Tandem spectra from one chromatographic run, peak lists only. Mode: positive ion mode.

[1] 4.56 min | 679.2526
• 169.0463 [2]
• 207.1399 [3]
• 225.1163 [2]
• 267.1248 [3]
• 273.1094 [2]
• 321.1985 [2]
• 333.1972 [2]
• 335.1688 [3]
• 335.2302 [2]
• 337.1035 [45]
• 337.2019 [2]
• 338.1045 [9]
• 339.1213 [3]
• 347.1946 [2]
• 349.1953 [2]
• 353.2330 [5]
• 363.1978 [4]
• 365.0655 [7]
• 365.1354 [100]
• 365.1965 [8]
• 366.0601 [2]
• 366.1413 [24]
• 367.1478 [4]
• 367.2143 [4]
• 369.2202 [2]
• 377.1780 [2]
• 407.2303 [2]
• 677.3405 [2]

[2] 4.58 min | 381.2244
• 105.0765 [12]
• 111.0856 [15]
• 149.0539 [14]
• 151.0980 [14]
• 183.1323 [13]
• 193.1232 [12]
• 196.1696 [19]
• 209.1175 [14]
• 221.0707 [12]
• 221.1367 [13]
• 233.1035 [14]
• 233.1909 [12]
• 245.1562 [12]
• 251.1275 [21]
• 255.0135 [14]
• 263.2005 [13]
• 280.1583 [13]
• 319.1328 [13]
• 321.1927 [15]
• 329.2059 [12]
• 335.2134 [25]
• 336.1856 [14]
• 361.2687 [15]
• 363.2504 [18]
• 365.1983 [16]
• 379.1231 [25]
• 379.2118 [37]
• 381.2238 [100]

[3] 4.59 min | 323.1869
• 99.0429 [39]
• 123.0901 [54]
• 139.1104 [65]
• 143.1065 [50]
• 145.0973 [54]
• 152.9903 [40]
• 153.0840 [49]
• 165.1306 [44]
• 185.1011 [46]
• 206.1266 [43]
• 213.1516 [47]
• 215.0203 [41]
• 247.0885 [59]
• 252.1175 [56]
• 263.1649 [54]
• 277.2020 [45]
• 279.1717 [50]
• 281.1868 [39]
• 285.2224 [43]
• 287.2324 [50]
• 295.2262 [71]
• 296.2274 [42]
• 305.1549 [38]
• 307.0517 [40]
• 307.1991 [81]
• 321.1533 [58]
• 321.2005 [100]
• 321.2368 [92]

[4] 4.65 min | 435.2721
• 109.0297 [2]
• 111.1077 [2]
• 125.0917 [2]
• 143.1203 [2]
• 165.0824 [3]
• 175.1405 [3]
• 177.0833 [2]
• 189.1267 [4]
• 195.1204 [3]
• 197.1305 [2]
• 227.1244 [4]
• 243.0869 [2]
• 244.1513 [3]
• 255.1625 [2]
• 285.1058 [3]
• 293.1441 [3]
• 303.0175 [3]
• 335.1738 [3]
• 355.2366 [2]
• 389.1536 [2]
• 399.1784 [3]
• 399.2441 [3]
• 417.2565 [3]
• 418.2613 [3]
• 433.1263 [4]
• 433.2196 [19]
• 433.2552 [24]
• 435.2703 [100]

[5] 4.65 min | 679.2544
• 261.1036 [5]
• 276.1674 [3]
• 309.2198 [3]
• 335.1405 [2]
• 335.1889 [5]
• 335.2189 [4]
• 336.1658 [4]
• 337.1072 [51]
• 337.1743 [4]
• 338.0846 [4]
• 338.1158 [4]
• 338.1985 [2]
• 351.1838 [2]
• 353.2009 [4]
• 353.2359 [2]
• 363.2040 [3]
• 365.1355 [100]
• 365.1906 [4]
• 366.1344 [30]
• 366.1912 [5]
• 367.1158 [3]
• 367.1444 [5]
• 367.1906 [4]
• 368.2104 [3]
• 433.2532 [3]
• 676.3367 [3]
• 677.2707 [2]
• 677.3604 [4]

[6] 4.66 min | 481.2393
• 95.0475 [14]
• 122.0700 [14]
• 149.0599 [16]
• 167.0815 [21]
• 169.1015 [18]
• 170.1173 [15]
• 178.1047 [18]
• 189.0813 [17]
• 199.1474 [17]
• 205.1288 [15]
• 211.0919 [23]
• 235.0706 [19]
• 261.1004 [29]
• 273.1478 [16]
• 279.1215 [16]
• 293.1136 [16]
• 304.2329 [16]
• 325.1975 [23]
• 337.2038 [15]
• 425.2860 [15]
• 429.1878 [17]
• 435.3059 [17]
• 463.2715 [14]
• 479.1935 [18]
• 479.2163 [27]
• 479.2702 [75]
• 479.2904 [76]
• 481.2345 [100]

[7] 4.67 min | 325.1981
• 85.0988 [14]
• 93.0627 [15]
• 113.0531 [15]
• 127.0736 [15]
• 151.0858 [22]
• 155.1061 [16]
• 165.1239 [22]
• 191.1080 [28]
• 216.1356 [18]
• 221.1155 [21]
• 247.1651 [18]
• 267.2602 [16]
• 283.2788 [14]
• 285.2817 [16]
• 289.1861 [23]
• 290.1934 [22]
• 290.2213 [22]
• 291.1353 [14]
• 291.1942 [14]
• 305.1670 [18]
• 307.1157 [15]
• 307.1732 [18]
• 307.2340 [24]
• 309.2103 [31]
• 323.1314 [21]
• 323.1821 [54]
• 323.2207 [41]
• 325.1965 [100]

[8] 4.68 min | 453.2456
• 144.0663 [5]
• 162.0879 [4]
• 175.0924 [5]
• 175.1101 [10]
• 207.0623 [4]
• 215.1510 [5]
• 222.1409 [4]
• 223.0993 [4]
• 229.1198 [4]
• 233.0757 [9]
• 245.1279 [6]
• 265.1079 [5]
• 267.1268 [7]
• 277.1667 [5]
• 279.2299 [5]
• 284.1466 [6]
• 291.1656 [7]
• 305.1282 [6]
• 307.1881 [4]
• 333.1650 [4]
• 343.1028 [4]
• 361.2302 [5]
• 417.1851 [6]
• 435.2744 [10]
• 437.2045 [4]
• 451.2232 [24]
• 451.2664 [30]
• 453.2452 [100]

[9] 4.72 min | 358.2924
• 76.0317 [20]
• 95.0478 [11]
• 107.0742 [15]
• 124.0499 [11]
• 141.0727 [13]
• 143.1018 [10]
• 149.0576 [11]
• 157.0851 [11]
• 157.1244 [11]
• 159.0789 [12]
• 163.0772 [38]
• 170.0952 [19]
• 173.1210 [14]
• 174.0995 [10]
• 185.1187 [10]
• 191.1817 [18]
• 201.1474 [14]
• 215.0808 [13]
• 217.1229 [11]
• 247.1255 [11]
• 249.0859 [11]
• 252.1189 [11]
• 299.0562 [11]
• 303.2468 [21]
• 317.1709 [10]
• 341.1807 [14]
• 356.2113 [21]
• 358.2909 [100]

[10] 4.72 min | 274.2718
• 107.0688 [4]
• 149.0969 [8]
• 151.1116 [5]
• 171.0409 [8]
• 175.1466 [4]
• 189.1168 [4]
• 191.1691 [6]
• 195.1058 [5]
• 199.1062 [4]
• 215.1812 [4]
• 218.0366 [6]
• 244.9941 [4]
• 256.0349 [4]
• 256.2523 [1]
• 257.2600 [5]
• 272.2399 [6]
• 274.2704 [100]

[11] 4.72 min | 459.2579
• 125.0979 [25]
• 133.0753 [18]
• 133.0951 [26]
• 157.0806 [18]
• 164.0755 [15]
• 175.1273 [15]
• 189.1122 [21]
• 227.1038 [17]
• 227.1305 [100]
• 231.1040 [15]
• 233.0538 [34]
• 233.0755 [32]
• 234.0869 [16]
• 249.1086 [25]
• 253.1352 [93]
• 254.1447 [40]
• 255.1726 [20]
• 271.1507 [17]
• 337.1954 [17]
• 423.2514 [19]
• 428.1382 [15]
• 439.2265 [23]
• 441.2360 [63]
• 442.2501 [48]
• 443.2580 [20]
• 453.2986 [15]
• 457.1944 [39]
• 457.2700 [38]

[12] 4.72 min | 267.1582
• 85.0237 [5]
• 105.0225 [6]
• 127.0777 [6]
• 134.1005 [4]
• 139.1203 [5]
• 151.1017 [7]
• 153.0642 [8]
• 153.1301 [5]
• 166.0136 [6]
• 193.1124 [8]
• 194.1067 [4]
• 195.1162 [5]
• 199.1284 [7]
• 213.1143 [4]
• 231.1217 [6]
• 231.2067 [4]
• 232.1475 [5]
• 235.1502 [5]
• 239.1898 [8]
• 248.1074 [8]
• 249.0992 [8]
• 249.1380 [11]
• 250.1435 [5]
• 251.1329 [4]
• 251.2040 [4]
• 258.0754 [4]
• 265.1313 [7]
• 267.1555 [100]

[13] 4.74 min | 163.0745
• 105.0362 [37]
• 163.0737 [100]

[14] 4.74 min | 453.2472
• 95.0834 [3]
• 96.9397 [2]
• 133.0584 [2]
• 139.1064 [2]
• 161.0912 [2]
• 163.1050 [3]
• 178.1192 [2]
• 183.1441 [2]
• 207.1411 [2]
• 213.0813 [3]
• 227.1272 [4]
• 261.1057 [3]
• 277.1867 [2]
• 291.1210 [3]
• 293.1440 [3]
• 315.0856 [2]
• 320.1525 [2]
• 335.1958 [4]
• 356.1680 [2]
• 367.1827 [2]
• 416.2403 [4]
• 417.2429 [2]
• 433.2476 [3]
• 435.2340 [2]
• 438.2633 [2]
• 451.1442 [2]
• 451.2586 [12]
• 453.2452 [100]

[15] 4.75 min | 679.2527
• 151.0856 [2]
• 300.2917 [6]
• 307.1505 [2]
• 333.1966 [3]
• 335.1787 [5]
• 335.2226 [3]
• 337.1041 [63]
• 337.1971 [4]
• 338.1116 [15]
• 339.1106 [3]
• 349.1767 [2]
• 351.2009 [3]
• 353.2170 [2]
• 363.1849 [5]
• 365.0307 [4]
• 365.1354 [100]
• 365.2252 [5]
• 366.1426 [21]
• 366.2009 [3]
• 367.1374 [4]
• 367.2021 [5]
• 368.1402 [3]
• 379.2145 [3]
• 434.2080 [2]
• 471.2139 [3]
• 677.3157 [2]
• 677.3545 [2]
• 677.4036 [3]

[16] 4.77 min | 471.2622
• 97.1058 [20]
• 143.1015 [19]
• 163.1118 [31]
• 166.1639 [19]
• 173.1202 [19]
• 189.1149 [26]
• 193.1189 [20]
• 211.1269 [24]
• 227.0653 [24]
• 227.1144 [74]
• 228.0750 [21]
• 233.0766 [72]
• 261.1044 [100]
• 283.1602 [27]
• 284.1514 [21]
• 298.1625 [24]
• 311.1583 [18]
• 323.1696 [19]
• 328.2508 [19]
• 451.2794 [33]
• 453.2231 [29]
• 453.2596 [40]
• 454.3044 [22]
• 455.2596 [27]
• 468.2718 [22]
• 469.1623 [25]
• 469.2169 [36]
• 469.2768 [50]

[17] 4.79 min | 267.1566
• 123.0717 [6]
• 123.1165 [6]
• 127.1165 [5]
• 133.1010 [4]
• 138.1104 [5]
• 141.0830 [3]
• 163.0636 [5]
• 165.1298 [4]
• 171.0637 [4]
• 175.1057 [3]
• 187.0766 [5]
• 189.1150 [4]
• 205.1662 [5]
• 205.1921 [4]
• 207.1433 [5]
• 210.1134 [3]
• 213.1620 [4]
• 221.1999 [3]
• 235.0045 [2]
• 248.1709 [6]
• 250.1548 [3]
• 250.1879 [6]
• 251.2019 [8]
• 252.1526 [5]
• 265.1376 [4]
• 267.1554 [100]

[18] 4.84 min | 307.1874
• 83.0627 [16]
• 95.0765 [19]
• 99.0807 [25]
• 105.0336 [17]
• 107.0849 [14]
• 111.1142 [22]
• 119.0492 [19]
• 127.0456 [13]
• 135.0647 [17]
• 141.0888 [15]
• 161.1382 [20]
• 175.0803 [13]
• 182.9481 [14]
• 195.1031 [20]
• 215.0680 [21]
• 221.1158 [39]
• 231.0889 [19]
• 245.0370 [14]
• 245.1329 [23]
• 259.1208 [17]
• 271.1646 [18]
• 289.1803 [35]
• 290.1885 [18]
• 291.2084 [28]
• 305.1616 [41]
• 305.2022 [14]
• 305.2565 [30]
• 307.1848 [100]

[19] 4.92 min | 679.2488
• 294.2155 [2]
• 335.0874 [2]
• 335.1922 [7]
• 335.2291 [6]
• 337.1023 [43]
• 337.2395 [6]
• 338.1076 [9]
• 339.0947 [3]
• 339.1964 [3]
• 351.1969 [4]
• 351.2226 [2]
• 363.1825 [3]
• 363.2160 [3]
• 364.2135 [2]
• 365.1364 [100]
• 365.1991 [7]
• 366.1408 [26]
• 367.1218 [4]
• 367.1481 [3]
• 367.1973 [4]
• 367.2428 [3]
• 468.2919 [2]
• 676.3527 [2]
• 676.3907 [2]
• 677.2892 [3]
• 677.3788 [6]
• 677.4286 [3]
• 679.2554 [2]

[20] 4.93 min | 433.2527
• 93.0619 [6]
• 103.0398 [6]
• 133.0750 [5]
• 139.0738 [4]
• 167.1052 [4]
• 173.1194 [5]
• 181.0828 [4]
• 185.1060 [5]
• 233.0775 [5]
• 234.0586 [5]
• 241.1259 [4]
• 245.0689 [4]
• 266.1074 [4]
• 275.1639 [4]
• 319.1948 [4]
• 333.1701 [5]
• 337.1328 [4]
• 365.1591 [4]
• 397.1549 [5]
• 399.2339 [9]
• 413.2248 [7]
• 415.1640 [4]
• 415.2488 [5]
• 423.1432 [5]
• 431.2003 [11]
• 431.2456 [22]
• 431.3520 [5]
• 433.2579 [100]

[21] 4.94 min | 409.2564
• 91.0626 [4]
• 123.0774 [5]
• 158.1053 [5]
• 181.0533 [5]
• 181.1343 [5]
• 205.1198 [8]
• 211.1577 [5]
• 213.1511 [5]
• 236.1764 [5]
• 261.2321 [5]
• 273.1806 [5]
• 277.1720 [7]
• 298.2118 [5]
• 302.0843 [6]
• 309.1610 [5]
• 321.1749 [5]
• 321.2366 [14]
• 371.2669 [6]
• 372.2455 [5]
• 375.2559 [8]
• 376.3232 [7]
• 389.1971 [5]
• 391.2486 [7]
• 394.3204 [5]
• 407.1397 [8]
• 407.2127 [18]
• 407.2440 [25]
• 409.2579 [100]

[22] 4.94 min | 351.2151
• 95.0875 [4]
• 157.0932 [3]
• 160.1023 [3]
• 183.0992 [4]
• 193.1251 [4]
• 197.0504 [4]
• 199.0620 [3]
• 205.0787 [3]
• 207.1571 [3]
• 211.0765 [4]
• 211.1437 [4]
• 217.1013 [4]
• 217.1610 [4]
• 233.1125 [4]
• 249.1387 [4]
• 249.2241 [4]
• 251.1525 [3]
• 265.1341 [4]
• 289.2269 [6]
• 291.1628 [4]
• 291.1962 [10]
• 292.1930 [3]
• 333.1947 [6]
• 335.2055 [4]
• 349.1396 [7]
• 349.1964 [23]
• 349.2334 [8]
• 351.2113 [100]

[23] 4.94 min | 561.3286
• 125.0944 [20]
• 157.0783 [13]
• 175.1013 [22]
• 189.1134 [43]
• 213.1154 [34]
• 227.1278 [51]
• 228.1293 [14]
• 231.0987 [13]
• 231.1250 [17]
• 245.1369 [44]
• 246.1436 [15]
• 337.1028 [25]
• 355.2079 [41]
• 369.2295 [19]
• 370.2174 [13]
• 373.2235 [69]
• 374.2293 [25]
• 383.2076 [23]
• 387.2312 [23]
• 401.2168 [47]
• 415.2349 [31]
• 525.3058 [41]
• 526.3099 [25]
• 542.3170 [16]
• 543.3130 [100]
• 545.3318 [16]
• 559.3275 [50]
• 561.3363 [96]

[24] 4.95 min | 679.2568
• 227.1639 [3]
• 249.2016 [2]
• 335.2209 [6]
• 336.2151 [2]
• 337.0371 [3]
• 337.1024 [61]
• 337.2017 [5]
• 337.2428 [3]
• 338.1138 [18]
• 339.0967 [3]
• 339.1562 [3]
• 339.1932 [4]
• 349.1800 [3]
• 351.1678 [2]
• 351.2119 [7]
• 353.2022 [3]
• 363.2063 [5]
• 365.0539 [10]
• 365.1346 [100]
• 365.2252 [6]
• 366.0732 [3]
• 366.1422 [33]
• 367.1451 [4]
• 446.2743 [2]
• 456.1393 [2]
• 677.3290 [2]
• 677.3867 [5]
• 677.4736 [3]

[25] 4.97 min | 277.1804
• 95.0881 [20]
• 107.0893 [14]
• 119.0530 [15]
• 119.0869 [18]
• 134.1011 [21]
• 139.0506 [24]
• 161.1272 [24]
• 162.0916 [24]
• 169.0928 [14]
• 176.0677 [18]
• 181.0805 [19]
• 184.1215 [16]
• 186.1304 [14]
• 189.1157 [21]
• 190.1350 [19]
• 193.1219 [24]
• 193.1586 [17]
• 194.1173 [20]
• 197.0740 [18]
• 207.1113 [23]
• 223.1092 [22]
• 231.1139 [16]
• 235.1173 [18]
• 237.1360 [24]
• 257.2399 [26]
• 259.2088 [15]
• 261.2437 [18]
• 277.1790 [100]

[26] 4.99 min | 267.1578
• 97.0695 [67]
• 116.0409 [55]
• 147.1000 [48]
• 182.1219 [43]
• 183.0421 [37]
• 193.0775 [63]
• 195.1406 [73]
• 207.0994 [38]
• 208.1014 [76]
• 225.1472 [59]
• 227.0956 [63]
• 248.2060 [57]
• 249.1371 [100]
• 249.1929 [34]
• 250.1629 [45]
• 251.1724 [50]
• 265.1283 [74]
• 265.1743 [41]

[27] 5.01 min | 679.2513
• 309.2220 [2]
• 315.1624 [2]
• 335.2146 [12]
• 336.2266 [3]
• 337.1017 [51]
• 337.1910 [2]
• 338.1131 [11]
• 351.1819 [4]
• 351.2106 [4]
• 353.1973 [2]
• 353.2341 [2]
• 363.1733 [5]
• 363.2035 [2]
• 364.7299 [2]
• 365.0705 [8]
• 365.1346 [100]
• 365.1987 [4]
• 366.1374 [18]
• 366.2341 [2]
• 367.1212 [3]
• 367.2164 [3]
• 374.1599 [2]
• 395.1317 [3]
• 433.2649 [2]
• 676.3723 [2]
• 677.2733 [2]
• 677.3625 [3]
• 677.4256 [5]

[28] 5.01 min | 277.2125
• 81.0672 [96]
• 91.0518 [47]
• 93.0740 [60]
• 117.0696 [83]
• 121.1039 [39]
• 123.0790 [88]
• 124.0878 [73]
• 127.1043 [44]
• 143.0699 [61]
• 149.0968 [100]
• 151.1135 [83]
• 157.0982 [51]
• 159.1104 [54]
• 177.1183 [54]
• 177.1566 [49]
• 179.1020 [85]
• 179.1427 [50]
• 181.1183 [45]
• 230.1461 [39]
• 233.2066 [54]
• 235.1570 [45]
• 243.1837 [57]
• 243.2085 [84]
• 259.1134 [48]
• 259.2130 [81]
• 260.1906 [51]
• 261.1800 [44]
• 261.2213 [50]

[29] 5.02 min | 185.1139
• 97.0628 [63]
• 163.1160 [100]
• 181.9527 [41]

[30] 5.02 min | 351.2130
• 98.9743 [6]
• 99.0803 [6]
• 125.0943 [7]
• 137.0933 [4]
• 139.0716 [4]
• 140.0337 [5]
• 157.1015 [4]
• 187.0201 [5]
• 189.0889 [7]
• 205.1485 [6]
• 211.0928 [5]
• 221.1286 [5]
• 228.0984 [5]
• 231.1778 [4]
• 233.0422 [5]
• 233.0998 [5]
• 239.1304 [4]
• 249.1594 [7]
• 251.1101 [5]
• 255.1200 [4]
• 261.1450 [5]
• 287.1197 [4]
• 291.1850 [11]
• 315.1670 [4]
• 333.2346 [5]
• 349.1221 [6]
• 349.1989 [46]
• 351.2098 [100]

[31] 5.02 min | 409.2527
• 109.0592 [4]
• 125.0622 [4]
• 141.0878 [4]
• 176.1374 [4]
• 187.0628 [4]
• 191.0878 [4]
• 191.1783 [5]
• 193.1590 [5]
• 198.1505 [4]
• 223.1245 [9]
• 239.1080 [5]
• 249.1083 [6]
• 251.1061 [4]
• 259.1700 [8]
• 265.1287 [5]
• 269.7338 [4]
• 289.0991 [4]
• 348.1891 [4]
• 349.1713 [4]
• 357.2351 [4]
• 365.2219 [4]
• 367.1611 [4]
• 373.2475 [4]
• 391.2097 [5]
• 393.1678 [5]
• 393.2604 [10]
• 407.2379 [14]
• 409.2555 [100]

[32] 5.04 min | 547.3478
• 97.0968 [4]
• 125.0990 [4]
• 181.1240 [6]
• 217.1299 [7]
• 217.1510 [6]
• 233.0766 [23]
• 234.0800 [7]
• 245.0788 [4]
• 245.1388 [7]
• 249.1490 [5]
• 261.1024 [8]
• 335.1935 [4]
• 335.2208 [5]
• 337.1051 [100]
• 338.1067 [15]
• 339.1983 [5]
• 359.2428 [7]
• 360.2279 [5]
• 369.2319 [5]
• 371.2546 [5]
• 387.2330 [21]
• 427.2849 [4]
• 511.3273 [5]
• 529.3323 [10]
• 530.3473 [6]
• 544.3572 [4]
• 545.2587 [13]
• 545.3430 [24]

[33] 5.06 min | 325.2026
• 93.0704 [37]
• 109.0999 [35]
• 131.0802 [36]
• 137.0996 [37]
• 139.1121 [41]
• 143.9963 [53]
• 165.0920 [55]
• 167.0343 [51]
• 206.1041 [34]
• 207.1640 [43]
• 209.1567 [41]
• 211.0742 [34]
• 213.1195 [36]
• 229.1994 [35]
• 232.1320 [37]
• 251.1120 [34]
• 259.2010 [38]
• 262.1882 [41]
• 263.1265 [42]
• 279.1027 [51]
• 289.1294 [43]
• 289.1686 [58]
• 307.0187 [41]
• 307.1748 [59]
• 309.2055 [37]
• 323.1200 [56]
• 323.1820 [56]
• 323.2353 [100]

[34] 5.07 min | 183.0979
• 93.0716 [8]
• 99.0487 [6]
• 119.0906 [9]
• 127.0617 [5]
• 159.9571 [14]
• 165.0703 [9]
• 177.9688 [10]
• 183.0980 [100]

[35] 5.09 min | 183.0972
• 105.0324 [17]
• 125.0500 [23]
• 141.9276 [16]
• 159.0347 [21]
• 159.9634 [21]
• 160.9476 [12]
• 177.9744 [15]
• 183.1005 [100]

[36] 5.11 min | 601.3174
• 95.0885 [12]
• 227.1288 [53]
• 228.1058 [10]
• 228.1317 [11]
• 244.1341 [10]
• 245.1391 [19]
• 259.1151 [10]
• 261.0956 [23]
• 289.1613 [18]
• 303.1645 [10]
• 335.1805 [14]
• 337.0997 [11]
• 365.1342 [100]
• 397.1879 [12]
• 397.2269 [15]
• 413.2023 [23]
• 413.2286 [20]
• 415.2204 [10]
• 415.2414 [10]
• 566.2800 [13]
• 583.3016 [56]
• 584.3100 [24]
• 585.3185 [15]
• 585.3760 [10]
• 598.3233 [24]
• 598.3666 [23]
• 599.2803 [23]
• 599.3268 [42]

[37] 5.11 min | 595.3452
• 180.1010 [9]
• 183.1127 [9]
• 207.1346 [8]
• 227.1240 [9]
• 239.1337 [9]
• 245.1319 [6]
• 248.1186 [7]
• 279.1927 [12]
• 325.1568 [7]
• 325.1898 [7]
• 337.0532 [9]
• 337.1052 [44]
• 338.1176 [11]
• 351.1503 [7]
• 369.1971 [12]
• 370.2255 [6]
• 404.2255 [9]
• 407.0530 [7]
• 409.2175 [16]
• 435.2327 [7]
• 437.2138 [10]
• 495.2467 [7]
• 495.2940 [7]
• 579.2964 [7]
• 592.3172 [10]
• 592.4188 [12]
• 593.3361 [42]
• 595.3416 [100]

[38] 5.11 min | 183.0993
• 113.0552 [10]
• 123.0780 [10]
• 132.8531 [8]
• 137.9445 [6]
• 138.0968 [13]
• 159.9538 [15]
• 159.9758 [14]
• 160.1199 [3]
• 165.0805 [11]
• 165.1170 [10]
• 183.0974 [100]

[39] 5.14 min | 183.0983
• 109.1027 [9]
• 125.0456 [11]
• 137.0479 [30]
• 155.0486 [6]
• 159.9708 [17]
• 164.1483 [16]
• 165.0845 [23]
• 183.0968 [100]

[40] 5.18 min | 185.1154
• 85.1026 [32]
• 167.1379 [11]
• 185.1147 [100]

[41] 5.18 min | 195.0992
• 133.0904 [11]
• 148.0345 [6]
• 148.0888 [23]
• 167.1073 [4]
• 168.0811 [12]
• 189.0254 [19]
• 195.0986 [100]

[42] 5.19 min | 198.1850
• 83.0819 [14]
• 95.0804 [5]
• 139.0699 [11]
• 139.1029 [12]
• 151.1076 [12]
• 175.0212 [11]
• 179.1064 [12]
• 198.1837 [100]

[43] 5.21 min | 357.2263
• 113.0914 [21]
• 121.0147 [23]
• 149.0164 [19]
• 163.0798 [42]
• 177.1613 [19]
• 179.0735 [44]
• 183.0932 [21]
• 187.0525 [24]
• 210.1250 [17]
• 213.1040 [24]
• 227.1309 [25]
• 231.1504 [32]
• 239.1024 [18]
• 263.1169 [30]
• 277.1421 [23]
• 277.1836 [18]
• 277.2154 [32]
• 283.2020 [19]
• 295.0740 [20]
• 321.1369 [20]
• 337.2006 [19]
• 339.1804 [26]
• 339.2223 [31]
• 341.2326 [25]
• 353.1935 [30]
• 355.1846 [23]
• 355.2392 [17]
• 355.2866 [100]

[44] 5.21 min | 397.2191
• 133.1048 [5]
• 137.0697 [7]
• 168.0851 [5]
• 191.1111 [4]
• 197.0684 [7]
• 211.0908 [8]
• 215.1091 [6]
• 221.1256 [5]
• 222.1713 [5]
• 224.1963 [5]
• 227.1381 [4]
• 235.1242 [4]
• 241.0321 [5]
• 241.0522 [4]
• 243.1276 [4]
• 255.0295 [5]
• 287.2169 [4]
• 360.2477 [4]
• 361.2426 [6]
• 377.2398 [8]
• 377.2864 [4]
• 378.2436 [4]
• 379.2109 [5]
• 395.1196 [11]
• 395.1576 [6]
• 395.1972 [8]
• 395.2319 [7]
• 397.2158 [100]

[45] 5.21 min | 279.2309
• 91.0435 [30]
• 91.0546 [38]
• 93.0717 [34]
• 99.0804 [38]
• 105.0696 [41]
• 109.0887 [41]
• 111.0857 [34]
• 127.0940 [47]
• 133.0858 [33]
• 135.1070 [33]
• 137.1135 [31]
• 149.1135 [35]
• 149.1247 [33]
• 163.1105 [34]
• 165.0784 [33]
• 171.0978 [42]
• 177.0940 [35]
• 181.1225 [58]
• 191.1762 [31]
• 192.0933 [31]
• 215.1756 [31]
• 233.1451 [48]
• 243.1947 [31]
• 261.1538 [34]
• 261.2157 [77]
• 263.2051 [31]
• 277.1742 [35]
• 277.2118 [100]

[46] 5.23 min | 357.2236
• 97.0655 [32]
• 97.1026 [27]
• 105.0324 [23]
• 147.0405 [17]
• 153.0839 [19]
• 163.0498 [27]
• 163.0736 [36]
• 179.0480 [17]
• 179.0740 [44]
• 214.1523 [24]
• 223.1432 [18]
• 239.1396 [22]
• 251.1309 [21]
• 255.1562 [27]
• 259.1072 [19]
• 278.2122 [22]
• 285.1082 [20]
• 297.0901 [19]
• 304.1949 [24]
• 313.1563 [23]
• 319.2088 [18]
• 337.2364 [21]
• 341.2172 [22]
• 351.1743 [19]
• 355.1421 [22]
• 355.1954 [34]
• 355.2797 [66]
• 357.2274 [100]

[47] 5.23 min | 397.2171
• 83.0494 [20]
• 121.1060 [33]
• 125.0860 [16]
• 135.1114 [24]
• 141.0916 [18]
• 153.1303 [19]
• 181.0480 [19]
• 181.1163 [26]
• 197.0686 [20]
• 199.1016 [21]
• 221.1851 [18]
• 223.1139 [17]
• 223.1638 [19]
• 233.0821 [27]
• 238.1391 [23]
• 241.1334 [15]
• 243.2083 [16]
• 256.1767 [17]
• 281.1271 [17]
• 283.2135 [22]
• 295.1578 [15]
• 296.1182 [20]
• 335.2459 [28]
• 361.1278 [16]
• 377.2845 [21]
• 395.1192 [29]
• 395.2315 [34]
• 397.2230 [100]

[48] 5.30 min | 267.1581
• 99.0446 [4]
• 121.0942 [5]
• 122.1013 [5]
• 123.1113 [3]
• 131.9774 [4]
• 141.0934 [5]
• 151.0748 [4]
• 159.1206 [2]
• 171.1031 [3]
• 171.1201 [4]
• 183.1688 [4]
• 195.0262 [4]
• 207.1768 [6]
• 211.1439 [3]
• 244.7325 [4]
• 244.9074 [3]
• 249.0682 [3]
• 249.1224 [3]
• 249.1425 [3]
• 249.1807 [5]
• 251.0252 [4]
• 251.1389 [3]
• 251.1968 [3]
• 255.0999 [5]
• 264.9238 [5]
• 265.1483 [6]
• 265.1711 [13]
• 267.1551 [100]

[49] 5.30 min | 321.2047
• 83.0825 [19]
• 109.0401 [27]
• 109.0679 [20]
• 163.1121 [25]
• 165.1300 [42]
• 173.1060 [19]
• 178.0772 [20]
• 183.1382 [19]
• 195.0636 [19]
• 200.1239 [19]
• 209.0758 [20]
• 221.1528 [23]
• 237.1876 [19]
• 241.1352 [16]
• 245.0929 [21]
• 245.2234 [17]
• 263.1532 [16]
• 279.0710 [17]
• 279.1439 [30]
• 279.1942 [20]
• 282.1736 [19]
• 303.1990 [17]
• 305.2079 [38]
• 319.1456 [57]
• 319.1821 [36]
• 319.2046 [45]
• 319.3074 [56]
• 321.2038 [100]

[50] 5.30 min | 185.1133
• 123.0807 [5]
• 185.1153 [100]

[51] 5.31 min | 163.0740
• 89.0606 [12]
• 105.0315 [13]
• 106.0393 [7]
• 107.0640 [5]
• 131.9760 [6]
• 163.0724 [100]

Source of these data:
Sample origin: Homo sapiens
MS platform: maXis
Study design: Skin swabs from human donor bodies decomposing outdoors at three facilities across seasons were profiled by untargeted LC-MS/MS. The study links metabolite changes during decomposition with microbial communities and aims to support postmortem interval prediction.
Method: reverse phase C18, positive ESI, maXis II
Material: skin swab
Treatment: decomposition of donor body outdoors
Extract: 80% methanol
Clinical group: deceased
Study: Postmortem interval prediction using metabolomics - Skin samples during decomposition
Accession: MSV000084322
